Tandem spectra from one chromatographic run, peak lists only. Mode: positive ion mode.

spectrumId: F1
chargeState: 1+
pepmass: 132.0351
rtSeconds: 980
MZ: [66.9364, 78.9996, 79.9972, 88.0048, 89.0025, 97.0101, 98.0078, 99.1369, 100.0143, 101.1030, 111.0206, 112.0184, 115.9643, 116.9723, 117.9597]
intensity: [26, 192, 154, 999, 791, 110, 132, 26, 55, 26, 137, 88, 162, 67, 98]

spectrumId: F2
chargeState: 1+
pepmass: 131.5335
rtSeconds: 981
MZ: [78.9995, 80.0075, 88.0047, 88.9470, 92.0751, 97.0100, 111.0205, 115.9643, 116.9720]
intensity: [220, 28, 999, 29, 32, 158, 84, 166, 54]

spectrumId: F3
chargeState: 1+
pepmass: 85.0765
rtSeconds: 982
MZ: [58.0294, 58.0658, 67.0483, 68.0501, 85.0766]
intensity: [25, 81, 22, 218, 999]

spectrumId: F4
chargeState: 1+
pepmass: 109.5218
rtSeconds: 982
MZ: [68.0501, 68.9942, 69.0453, 77.0017, 77.9993, 83.0609, 86.0067, 87.0046]
intensity: [40, 34, 41, 49, 999, 20, 28, 938]

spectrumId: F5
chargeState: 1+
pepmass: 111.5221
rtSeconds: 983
MZ: [53.9844, 70.0658, 71.0611, 78.9995, 79.9972, 85.0764, 88.0047, 89.0025, 95.0608, 97.0099, 98.0076, 100.0113]
intensity: [27, 303, 32, 268, 135, 40, 999, 565, 33, 80, 88, 40]

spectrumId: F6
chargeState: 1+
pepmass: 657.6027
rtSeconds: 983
MZ: [121.0133, 135.0292, 137.0083, 151.0241, 153.0037, 153.0398, 167.0189, 169.0346, 171.0138, 185.0296, 250.9982, 387.3118, 391.3040, 403.3062, 405.3211, 639.5916, 643.5856, 657.6029]
intensity: [21, 195, 45, 374, 75, 360, 360, 487, 90, 477, 16, 42, 21, 31, 605, 127, 20, 999]

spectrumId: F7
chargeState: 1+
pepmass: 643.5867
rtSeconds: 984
MZ: [121.0139, 137.0085, 153.0035, 155.0191, 162.0402, 171.0139, 178.0353, 194.0300, 389.2902, 391.3056, 407.3005, 414.3222, 625.5786, 643.5872]
intensity: [29, 168, 386, 222, 27, 999, 36, 99, 33, 345, 20, 50, 22, 377]

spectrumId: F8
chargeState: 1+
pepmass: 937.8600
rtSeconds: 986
MZ: [180.9802, 194.9960, 196.9751, 197.0115, 198.9908, 210.9906, 213.0063, 214.9856, 223.0274, 229.0014, 230.9807, 232.9963, 236.0223, 247.0118, 252.0172, 435.2775, 449.2928, 937.8608]
intensity: [32, 70, 62, 199, 123, 109, 297, 364, 25, 762, 66, 65, 30, 86, 59, 64, 51, 999]

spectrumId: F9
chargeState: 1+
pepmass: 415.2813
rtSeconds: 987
MZ: [54.9878, 76.8908, 149.0445, 151.0236, 163.2021, 164.1280, 167.0547, 171.0139, 220.2514, 325.2544, 397.2913, 415.2796]
intensity: [28, 36, 80, 38, 31, 30, 103, 40, 42, 49, 100, 999]

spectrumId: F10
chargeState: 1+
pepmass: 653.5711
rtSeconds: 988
MZ: [121.9675, 137.0086, 149.0087, 151.0243, 153.0037, 155.0191, 167.0190, 169.0348, 171.0140, 183.8575, 185.0297, 194.0303, 195.9819, 251.0628, 374.9072, 401.2893, 419.3020, 653.5720]
intensity: [9, 33, 12, 42, 85, 25, 189, 116, 98, 9, 281, 7, 7, 9, 8, 14, 13, 999]

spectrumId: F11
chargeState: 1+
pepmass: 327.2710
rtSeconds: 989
MZ: [67.0549, 69.0705, 77.0059, 81.0705, 83.0863, 95.0164, 95.0860, 97.1017, 117.0369, 118.0322, 123.1169, 131.0525, 145.0680, 173.0992, 249.2574, 309.2607, 317.2505, 327.2711]
intensity: [33, 21, 654, 45, 23, 916, 40, 31, 55, 155, 19, 47, 64, 21, 31, 60, 21, 999]

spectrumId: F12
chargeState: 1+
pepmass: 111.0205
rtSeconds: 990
MZ: [70.0658, 77.9991, 78.9996, 81.8890, 87.0045, 88.0048, 97.0100, 100.0142]
intensity: [90, 54, 329, 33, 46, 999, 87, 41]

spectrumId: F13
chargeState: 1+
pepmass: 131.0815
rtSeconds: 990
MZ: [74.9310, 78.9996, 88.0048, 89.0801, 97.0101, 111.0205, 115.9644]
intensity: [28, 220, 999, 25, 161, 65, 148]

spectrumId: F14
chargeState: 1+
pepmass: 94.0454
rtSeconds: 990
MZ: [57.0635, 62.0245, 71.0297, 80.0546, 81.9002, 94.0453]
intensity: [117, 440, 999, 115, 96, 156]

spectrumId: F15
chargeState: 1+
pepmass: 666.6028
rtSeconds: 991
MZ: [121.0138, 137.0085, 153.0034, 155.0191, 162.0402, 171.0139, 178.0350, 194.0300, 389.2899, 391.3057, 407.3007, 414.3216, 625.5754, 643.5873]
intensity: [64, 242, 506, 229, 26, 999, 39, 73, 37, 320, 25, 39, 29, 292]

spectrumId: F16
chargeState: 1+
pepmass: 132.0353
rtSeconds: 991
MZ: [57.0757, 78.9996, 79.9973, 88.0048, 89.0025, 91.0091, 97.0099, 98.0078, 100.0143, 111.0205, 112.0183, 115.9644, 116.9722, 117.9597]
intensity: [23, 180, 121, 999, 593, 44, 147, 110, 58, 84, 81, 148, 38, 90]

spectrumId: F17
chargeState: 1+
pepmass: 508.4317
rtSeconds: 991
MZ: [89.0602, 133.0860, 134.0892, 177.1121, 195.1227, 222.2143, 239.1485, 283.1750, 385.0860]
intensity: [669, 488, 34, 222, 45, 41, 66, 999, 25]

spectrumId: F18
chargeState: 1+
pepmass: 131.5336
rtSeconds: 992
MZ: [75.0225, 77.0583, 78.9995, 88.0048, 97.0100, 103.9869, 111.0206, 115.9643, 116.9720]
intensity: [26, 28, 326, 999, 118, 23, 74, 150, 40]

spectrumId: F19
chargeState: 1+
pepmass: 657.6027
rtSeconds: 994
MZ: [135.0293, 137.0087, 151.0242, 153.0036, 153.0398, 155.0192, 167.0190, 169.0347, 171.0137, 185.0297, 387.3124, 403.3076, 405.3214, 541.3425, 565.1727, 625.5707, 639.5913, 657.6031]
intensity: [232, 41, 392, 56, 354, 28, 397, 548, 105, 497, 38, 35, 627, 14, 15, 17, 128, 999]

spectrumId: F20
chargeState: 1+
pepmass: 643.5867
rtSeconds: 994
MZ: [121.0140, 137.0085, 153.0034, 155.0191, 162.0401, 171.0139, 178.0350, 194.0300, 391.3057, 407.3009, 414.3218, 625.5806, 643.5875]
intensity: [25, 127, 360, 224, 22, 999, 38, 81, 310, 26, 45, 25, 307]

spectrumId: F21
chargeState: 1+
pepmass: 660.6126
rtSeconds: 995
MZ: [121.0137, 137.0085, 137.0263, 150.1617, 153.0034, 155.0190, 171.0138, 178.0347, 194.0298, 267.9747, 389.2900, 391.3054, 414.3207, 415.4330, 421.8481, 625.5815, 643.5872, 660.6086]
intensity: [74, 182, 24, 23, 403, 180, 999, 58, 74, 25, 39, 366, 35, 26, 25, 43, 742, 100]

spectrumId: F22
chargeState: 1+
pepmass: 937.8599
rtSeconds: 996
MZ: [180.9802, 194.9959, 196.9751, 197.0115, 198.9907, 210.9907, 213.0063, 214.9856, 229.0014, 230.9807, 232.9964, 236.0222, 238.0014, 247.0118, 252.0171, 435.2781, 449.2928, 937.8608]
intensity: [50, 113, 92, 258, 173, 155, 377, 485, 999, 67, 67, 41, 37, 102, 60, 67, 46, 993]

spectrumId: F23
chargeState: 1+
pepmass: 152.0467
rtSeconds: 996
MZ: [69.9942, 78.9995, 88.0047, 91.0091, 96.9956, 97.0100, 100.0143, 111.0205, 115.9643, 116.9722, 133.9747, 138.9800]
intensity: [37, 236, 999, 31, 26, 134, 82, 763, 134, 29, 87, 92]

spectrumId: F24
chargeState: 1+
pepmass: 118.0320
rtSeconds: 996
MZ: [58.0658, 59.0736, 76.9336, 77.0059, 95.0163, 111.8606, 118.0320]
intensity: [110, 107, 65, 571, 999, 62, 294]

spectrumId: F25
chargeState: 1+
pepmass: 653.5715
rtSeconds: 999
MZ: [83.0861, 137.0084, 151.0244, 153.0033, 155.0191, 165.9719, 167.0189, 169.0346, 171.0139, 185.0297, 194.0301, 196.2216, 218.0878, 219.0868, 401.2900, 419.3010, 594.4609, 653.5718]
intensity: [9, 39, 38, 66, 31, 8, 168, 113, 109, 329, 13, 8, 18, 8, 17, 18, 7, 999]

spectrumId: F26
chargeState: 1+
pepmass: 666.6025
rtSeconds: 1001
MZ: [121.0137, 137.0085, 153.0034, 155.0190, 162.0401, 171.0138, 178.0349, 194.0299, 389.2897, 391.3055, 407.3005, 414.3214, 625.5756, 643.5869]
intensity: [33, 199, 493, 241, 24, 999, 34, 77, 40, 333, 25, 40, 30, 310]

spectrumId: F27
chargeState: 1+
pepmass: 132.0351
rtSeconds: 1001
MZ: [69.9943, 78.9995, 79.9972, 88.0048, 89.0025, 97.0100, 98.0076, 100.0143, 104.0267, 111.0207, 112.0183, 115.9642, 116.9723, 117.9596, 118.9677]
intensity: [31, 182, 136, 999, 645, 121, 92, 34, 21, 75, 95, 125, 59, 78, 33]

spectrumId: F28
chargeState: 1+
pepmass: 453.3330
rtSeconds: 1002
MZ: [56.0414, 61.9935, 70.0645, 77.9477, 110.8627, 163.9781, 186.8180, 187.0366, 259.0422, 345.8837, 360.2613, 394.4367, 399.0154, 421.9170, 453.3374]
intensity: [50, 42, 43, 48, 58, 43, 46, 999, 53, 47, 59, 51, 57, 68, 401]

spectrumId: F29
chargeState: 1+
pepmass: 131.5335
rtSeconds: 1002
MZ: [69.9944, 78.9995, 88.0047, 97.0099, 100.0142, 111.0206, 115.9644, 116.9720, 129.8613]
intensity: [38, 397, 999, 97, 44, 53, 170, 34, 28]

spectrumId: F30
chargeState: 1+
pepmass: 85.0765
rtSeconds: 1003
MZ: [56.0502, 58.0295, 58.0659, 68.0502, 85.0766]
intensity: [20, 33, 109, 206, 999]

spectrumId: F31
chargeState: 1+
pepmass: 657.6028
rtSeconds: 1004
MZ: [121.0142, 135.0292, 137.0087, 151.0242, 153.0033, 153.0398, 155.0192, 165.9581, 167.0190, 169.0346, 171.0140, 185.0296, 221.8328, 387.3120, 403.3058, 405.3214, 639.5916, 657.6033]
intensity: [15, 182, 46, 387, 53, 363, 43, 14, 389, 534, 102, 493, 17, 39, 23, 639, 131, 999]

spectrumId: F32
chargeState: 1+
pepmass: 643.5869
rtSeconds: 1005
MZ: [121.0139, 137.0085, 153.0034, 155.0191, 162.0401, 171.0139, 178.0350, 194.0299, 389.2904, 391.3057, 414.3220, 625.5765, 643.5872]
intensity: [28, 149, 419, 233, 21, 999, 42, 84, 33, 328, 53, 22, 343]

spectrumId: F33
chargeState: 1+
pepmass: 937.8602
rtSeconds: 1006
MZ: [179.0010, 180.9802, 194.9960, 196.9751, 197.0115, 198.9907, 210.9907, 213.0064, 214.9856, 229.0014, 230.9806, 232.9964, 236.0222, 247.0118, 252.0173, 435.2775, 449.2931, 937.8608]
intensity: [59, 68, 144, 94, 254, 141, 163, 363, 414, 875, 76, 54, 34, 81, 52, 67, 42, 999]

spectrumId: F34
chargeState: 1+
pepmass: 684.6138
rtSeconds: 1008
MZ: [121.0140, 137.0084, 153.0034, 155.0191, 171.0139, 178.0349, 194.0299, 391.3054, 414.3217, 464.4086, 620.4290, 643.5869, 684.6142]
intensity: [51, 211, 501, 224, 999, 45, 59, 293, 42, 21, 20, 311, 303]

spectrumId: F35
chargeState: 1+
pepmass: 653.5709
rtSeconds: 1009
MZ: [69.0706, 137.0086, 151.0243, 153.0034, 155.0191, 167.0190, 169.0346, 171.0139, 175.0605, 185.0297, 194.0307, 205.0709, 207.0863, 221.1170, 237.0970, 401.2896, 419.3006, 653.5716]
intensity: [7, 35, 40, 65, 31, 168, 110, 113, 9, 309, 8, 9, 8, 9, 9, 12, 17, 999]

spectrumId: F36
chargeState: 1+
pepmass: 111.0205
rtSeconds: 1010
MZ: [50.0592, 54.9449, 69.9230, 70.0657, 77.9788, 78.8698, 78.9995, 84.0042, 88.0048, 97.0099]
intensity: [48, 46, 59, 446, 50, 48, 380, 54, 999, 106]

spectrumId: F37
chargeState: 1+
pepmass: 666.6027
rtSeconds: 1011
MZ: [121.0137, 137.0084, 153.0033, 155.0190, 162.0401, 171.0138, 178.0350, 194.0299, 389.2897, 391.3054, 407.3007, 414.3212, 625.5750, 643.5868]
intensity: [56, 235, 560, 246, 25, 999, 37, 74, 40, 307, 22, 36, 27, 266]

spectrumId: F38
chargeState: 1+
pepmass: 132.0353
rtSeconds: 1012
MZ: [62.0351, 64.0769, 64.8901, 68.9513, 78.9996, 79.9972, 83.0482, 88.0047, 89.0025, 97.0102, 98.0077, 100.0143, 111.0206, 112.0182, 115.9644, 116.9721, 117.9597, 118.9676]
intensity: [21, 21, 21, 21, 182, 78, 37, 999, 749, 142, 121, 47, 144, 141, 205, 67, 101, 36]

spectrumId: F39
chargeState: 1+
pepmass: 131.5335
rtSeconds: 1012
MZ: [78.9995, 88.0047, 96.9298, 97.0100, 111.0205, 115.9643, 116.9720]
intensity: [193, 999, 25, 133, 54, 115, 42]

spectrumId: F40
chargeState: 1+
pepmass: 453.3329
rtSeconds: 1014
MZ: [52.0665, 71.0223, 98.0813, 120.9748, 187.0366, 247.2333, 453.3362]
intensity: [40, 49, 50, 46, 999, 45, 326]

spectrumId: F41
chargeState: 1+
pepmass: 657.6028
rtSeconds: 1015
MZ: [121.0140, 135.0292, 137.0084, 151.0241, 153.0033, 153.0398, 155.0190, 167.0190, 169.0347, 171.0138, 185.0296, 216.9398, 367.0127, 387.3113, 403.3069, 405.3212, 639.5921, 657.6033]
intensity: [27, 132, 30, 344, 68, 334, 37, 366, 479, 108, 429, 20, 13, 30, 29, 551, 143, 999]

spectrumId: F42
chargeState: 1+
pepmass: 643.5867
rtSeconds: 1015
MZ: [121.0138, 137.0085, 153.0034, 155.0191, 162.0403, 171.0139, 178.0349, 194.0300, 389.2896, 391.3057, 407.3015, 414.3218, 625.5739, 643.5875]
intensity: [27, 153, 412, 232, 21, 999, 43, 85, 32, 282, 20, 40, 28, 321]

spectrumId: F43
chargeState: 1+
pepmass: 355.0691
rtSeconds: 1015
MZ: [61.0111, 73.0474, 75.0266, 77.0059, 79.0215, 91.0578, 93.0371, 95.0163, 114.0736, 117.0733, 118.0320, 131.0888, 266.9987, 268.9779, 285.0095, 314.2944, 332.3051, 355.0695]
intensity: [182, 711, 120, 185, 73, 617, 71, 246, 117, 110, 62, 112, 73, 115, 948, 126, 227, 999]

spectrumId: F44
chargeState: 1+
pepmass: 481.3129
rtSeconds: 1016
MZ: [169.0470, 178.9662, 198.1904, 313.2732, 400.9370, 471.5368, 481.3133]
intensity: [220, 19, 20, 102, 20, 22, 999]

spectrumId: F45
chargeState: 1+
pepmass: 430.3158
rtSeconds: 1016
MZ: [137.0085, 153.0034, 155.0191, 171.0139, 178.0353, 194.0300, 360.0277, 389.2903, 407.3005, 430.3220]
intensity: [123, 354, 222, 999, 35, 90, 34, 31, 287, 136]

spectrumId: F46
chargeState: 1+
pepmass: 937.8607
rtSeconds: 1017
MZ: [180.9803, 194.9960, 196.9752, 197.0116, 198.9908, 210.9908, 213.0064, 214.9857, 229.0014, 230.9806, 232.9964, 236.0224, 238.0018, 247.0119, 252.0171, 435.2775, 449.2929, 937.8611]
intensity: [36, 99, 77, 238, 149, 137, 348, 417, 885, 63, 64, 40, 33, 93, 68, 62, 44, 999]

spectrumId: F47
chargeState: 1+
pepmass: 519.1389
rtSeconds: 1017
MZ: [73.0474, 91.0578, 149.0449, 167.0553, 190.0716, 217.8098, 221.0841, 223.0627, 239.0938, 281.0514, 283.0312, 299.0617, 344.9762, 359.0280, 365.3046, 382.1770, 405.2067, 415.0350]
intensity: [234, 142, 218, 337, 44, 67, 42, 46, 102, 192, 77, 999, 216, 119, 38, 36, 48, 181]

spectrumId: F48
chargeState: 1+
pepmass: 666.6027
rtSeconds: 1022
MZ: [121.0137, 137.0085, 153.0034, 155.0190, 162.0400, 171.0138, 178.0349, 194.0298, 389.2897, 391.3055, 407.3004, 414.3213, 625.5756, 643.5869]
intensity: [61, 286, 699, 263, 26, 999, 41, 70, 47, 411, 32, 40, 35, 388]

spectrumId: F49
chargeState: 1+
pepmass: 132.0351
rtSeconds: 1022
MZ: [50.0712, 70.9922, 78.9995, 79.9973, 82.9482, 88.0048, 89.0025, 91.0091, 97.0099, 98.0076, 100.0145, 110.9526, 111.0206, 112.0182, 115.9643, 116.9723, 117.9596, 118.9675]
intensity: [27, 25, 101, 54, 25, 999, 617, 29, 169, 102, 35, 25, 195, 101, 122, 44, 68, 33]

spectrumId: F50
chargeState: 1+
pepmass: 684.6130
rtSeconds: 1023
MZ: [121.0136, 137.0084, 153.0034, 155.0191, 162.0400, 171.0138, 178.0347, 194.0297, 389.2890, 391.3058, 625.5763, 643.5875, 684.6133]
intensity: [45, 252, 493, 252, 36, 999, 38, 105, 28, 296, 34, 348, 383]

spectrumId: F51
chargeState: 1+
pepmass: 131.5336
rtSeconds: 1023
MZ: [78.9996, 88.0048, 91.0092, 97.0100, 111.0207, 114.9501, 115.9604, 115.9641, 116.9717]
intensity: [227, 999, 28, 70, 79, 29, 28, 141, 42]

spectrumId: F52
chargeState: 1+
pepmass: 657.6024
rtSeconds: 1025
MZ: [121.0138, 135.0292, 137.0085, 151.0242, 153.0034, 153.0399, 155.0192, 167.0190, 169.0346, 171.0138, 185.0297, 387.3132, 403.3066, 405.3213, 639.5911, 657.6034]
intensity: [14, 192, 47, 416, 91, 422, 34, 449, 599, 129, 578, 34, 33, 691, 101, 999]

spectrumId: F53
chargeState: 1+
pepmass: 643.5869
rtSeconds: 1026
MZ: [121.0137, 137.0085, 153.0034, 155.0190, 162.0401, 171.0138, 178.0349, 194.0299, 389.2894, 391.3055, 407.3003, 414.3211, 625.5759, 643.5870]
intensity: [25, 145, 394, 215, 21, 999, 40, 84, 25, 301, 20, 40, 30, 327]

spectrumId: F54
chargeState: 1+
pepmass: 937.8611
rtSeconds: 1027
MZ: [179.0010, 180.9802, 194.9959, 196.9752, 197.0115, 198.9907, 210.9906, 213.0063, 214.9856, 229.0013, 230.9805, 232.9963, 236.0223, 247.0118, 252.0171, 435.2774, 449.2930, 937.8605]
intensity: [37, 43, 109, 88, 231, 153, 151, 344, 433, 876, 67, 64, 41, 98, 64, 64, 46, 999]

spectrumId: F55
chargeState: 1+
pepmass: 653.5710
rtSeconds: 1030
MZ: [137.0085, 149.0087, 151.0241, 153.0034, 155.0190, 167.0189, 169.0346, 171.0139, 185.0296, 193.0710, 194.0302, 207.0867, 221.1021, 389.2889, 401.2903, 407.2991, 419.3004, 653.5713]
intensity: [46, 12, 50, 74, 37, 170, 116, 115, 326, 8, 8, 11, 7, 8, 17, 8, 14, 999]

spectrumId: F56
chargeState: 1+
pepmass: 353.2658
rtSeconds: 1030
MZ: [74.0088, 80.9523, 88.9391, 132.1712, 190.2355, 209.0335, 218.0906, 348.1431, 353.2658]
intensity: [41, 43, 42, 50, 55, 45, 108, 50, 999]

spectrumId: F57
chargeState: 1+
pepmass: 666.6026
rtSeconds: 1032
MZ: [121.0137, 137.0084, 153.0033, 155.0190, 162.0400, 171.0138, 178.0349, 194.0299, 389.2896, 391.3054, 407.3002, 414.3215, 625.5762, 643.5868]
intensity: [87, 378, 788, 267, 24, 999, 43, 63, 42, 388, 31, 36, 33, 326]

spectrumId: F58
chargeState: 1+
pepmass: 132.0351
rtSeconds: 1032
MZ: [53.9863, 78.9995, 79.9972, 88.0047, 89.0024, 97.0099, 98.0077, 100.0142, 109.0154, 109.0317, 111.0205, 112.0182, 115.9643, 116.9722, 117.9598]
intensity: [21, 211, 104, 999, 709, 112, 82, 68, 34, 35, 173, 146, 143, 54, 112]

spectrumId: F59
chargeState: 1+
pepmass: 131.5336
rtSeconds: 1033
MZ: [54.0299, 62.9353, 74.9428, 78.9995, 82.9161, 88.0047, 97.0100, 100.0144, 108.9205, 111.0205, 115.9645, 116.9721]
intensity: [24, 25, 32, 153, 31, 999, 122, 57, 29, 116, 155, 39]

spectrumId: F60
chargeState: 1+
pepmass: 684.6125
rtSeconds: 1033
MZ: [121.0138, 137.0085, 153.0034, 155.0190, 162.0401, 171.0139, 178.0348, 194.0298, 354.3179, 389.2906, 391.3058, 407.3003, 414.3223, 643.5870, 666.6042, 684.6141]
intensity: [62, 214, 483, 187, 35, 999, 29, 63, 30, 32, 238, 25, 32, 315, 21, 288]

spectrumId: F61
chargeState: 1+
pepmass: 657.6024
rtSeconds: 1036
MZ: [135.0292, 137.0087, 151.0242, 153.0032, 153.0397, 155.0190, 167.0190, 169.0346, 171.0139, 185.0296, 387.3121, 403.3065, 405.3213, 639.5913, 643.5894, 657.6031]
intensity: [173, 38, 318, 55, 337, 31, 371, 482, 101, 420, 27, 28, 654, 131, 14, 999]

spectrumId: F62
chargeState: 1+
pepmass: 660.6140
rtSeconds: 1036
MZ: [121.0138, 137.0085, 153.0034, 155.0190, 169.0157, 171.0139, 178.0350, 187.0264, 194.0303, 389.2914, 391.3059, 407.3252, 408.3221, 414.3221, 625.5781, 639.6688, 643.5872, 660.6073]
intensity: [43, 227, 480, 200, 38, 999, 22, 37, 75, 33, 347, 23, 28, 41, 68, 20, 739, 95]

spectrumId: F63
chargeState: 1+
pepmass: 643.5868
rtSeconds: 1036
MZ: [121.0138, 137.0084, 153.0034, 155.0190, 162.0401, 171.0139, 178.0351, 194.0300, 389.2889, 391.3056, 407.3009, 414.3220, 625.5757, 643.5871]
intensity: [21, 147, 394, 235, 22, 999, 35, 102, 31, 322, 31, 41, 45, 368]

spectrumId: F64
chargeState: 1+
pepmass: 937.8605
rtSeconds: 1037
MZ: [179.0010, 180.9804, 194.9960, 196.9752, 197.0116, 198.9908, 210.9907, 213.0064, 214.9857, 229.0014, 230.9806, 232.9963, 236.0223, 247.0118, 252.0171, 435.2773, 449.2930, 937.8610]
intensity: [36, 47, 112, 88, 254, 165, 147, 378, 474, 999, 82, 70, 41, 97, 63, 69, 45, 963]

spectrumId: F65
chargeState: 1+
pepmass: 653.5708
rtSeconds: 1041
MZ: [97.1018, 137.0085, 151.0243, 153.0033, 155.0190, 167.0190, 169.0347, 171.0140, 175.0606, 185.0297, 189.0763, 193.0709, 194.0303, 207.0868, 389.2905, 401.2905, 419.3003, 653.5716]
intensity: [7, 40, 36, 72, 35, 159, 108, 103, 6, 302, 7, 7, 7, 15, 8, 10, 17, 999]

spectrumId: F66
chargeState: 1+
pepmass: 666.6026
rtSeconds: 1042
MZ: [121.0138, 137.0085, 138.9877, 153.0034, 155.0190, 162.0401, 171.0139, 178.0349, 194.0299, 389.2897, 391.3055, 407.3007, 414.3215, 625.5756, 643.5870]
intensity: [93, 420, 22, 864, 258, 29, 999, 40, 58, 53, 426, 36, 34, 34, 395]

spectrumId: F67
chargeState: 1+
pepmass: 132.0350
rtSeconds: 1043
MZ: [69.9634, 78.9995, 79.9974, 88.0048, 89.0025, 91.0091, 97.0100, 98.0078, 100.0107, 100.0145, 109.0157, 109.0315, 111.0207, 112.0182, 115.9643, 116.9722, 117.9598]
intensity: [31, 125, 69, 999, 762, 34, 146, 108, 36, 59, 29, 36, 146, 194, 144, 43, 74]

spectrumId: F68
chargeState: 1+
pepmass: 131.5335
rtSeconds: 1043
MZ: [78.9996, 85.0767, 88.0048, 97.0098, 111.0205, 115.9642, 116.9721, 128.0900]
intensity: [189, 45, 999, 70, 134, 141, 63, 44]

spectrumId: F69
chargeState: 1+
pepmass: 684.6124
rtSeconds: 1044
MZ: [121.0137, 137.0084, 153.0034, 155.0190, 162.0400, 171.0138, 178.0353, 194.0299, 354.3181, 389.2908, 391.3056, 414.3215, 625.5812, 643.5870, 684.6136]
intensity: [55, 192, 458, 243, 30, 999, 24, 86, 23, 35, 310, 37, 32, 372, 422]

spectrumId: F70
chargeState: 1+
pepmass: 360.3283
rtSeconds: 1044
MZ: [61.0112, 91.0213, 101.9022, 108.0477, 109.0318, 116.1445, 191.9017, 330.3193, 356.9139]
intensity: [78, 113, 55, 70, 999, 49, 55, 322, 67]

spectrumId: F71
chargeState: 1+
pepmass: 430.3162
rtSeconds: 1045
MZ: [137.0082, 153.0035, 155.0191, 165.0908, 171.0139, 178.0347, 194.0299, 216.8056, 389.2900, 407.3008, 430.3200]
intensity: [69, 373, 250, 28, 999, 48, 104, 29, 39, 347, 70]

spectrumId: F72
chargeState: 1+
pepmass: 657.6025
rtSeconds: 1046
MZ: [121.0139, 135.0293, 137.0085, 151.0242, 153.0035, 153.0398, 155.0192, 167.0189, 169.0346, 171.0138, 176.0561, 185.0296, 387.3126, 391.3051, 405.3212, 639.5907, 657.6033]
intensity: [25, 195, 45, 432, 86, 324, 31, 407, 579, 89, 17, 487, 31, 17, 686, 123, 999]

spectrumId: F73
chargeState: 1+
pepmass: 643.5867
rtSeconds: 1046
MZ: [121.0138, 137.0084, 153.0034, 155.0190, 162.0400, 171.0139, 178.0349, 194.0299, 389.2903, 391.3056, 407.3007, 414.3212, 625.5767, 643.5872]
intensity: [29, 186, 468, 227, 24, 999, 40, 75, 41, 336, 25, 52, 27, 421]

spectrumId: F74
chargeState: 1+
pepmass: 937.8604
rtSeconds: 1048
MZ: [180.9803, 194.9959, 196.9751, 197.0115, 198.9907, 210.9906, 213.0063, 214.9856, 229.0013, 230.9806, 232.9962, 236.0223, 238.0016, 247.0117, 252.0171, 435.2773, 449.2929, 937.8605]
intensity: [44, 97, 78, 228, 141, 135, 365, 427, 895, 71, 78, 39, 36, 101, 70, 70, 48, 999]

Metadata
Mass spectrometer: Q Exactive
Sample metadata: run type: blank; method: C18 reversed phase UPLC, positive mode, Q Exactive
Project: Massive Cotton pos gutcontent faeces
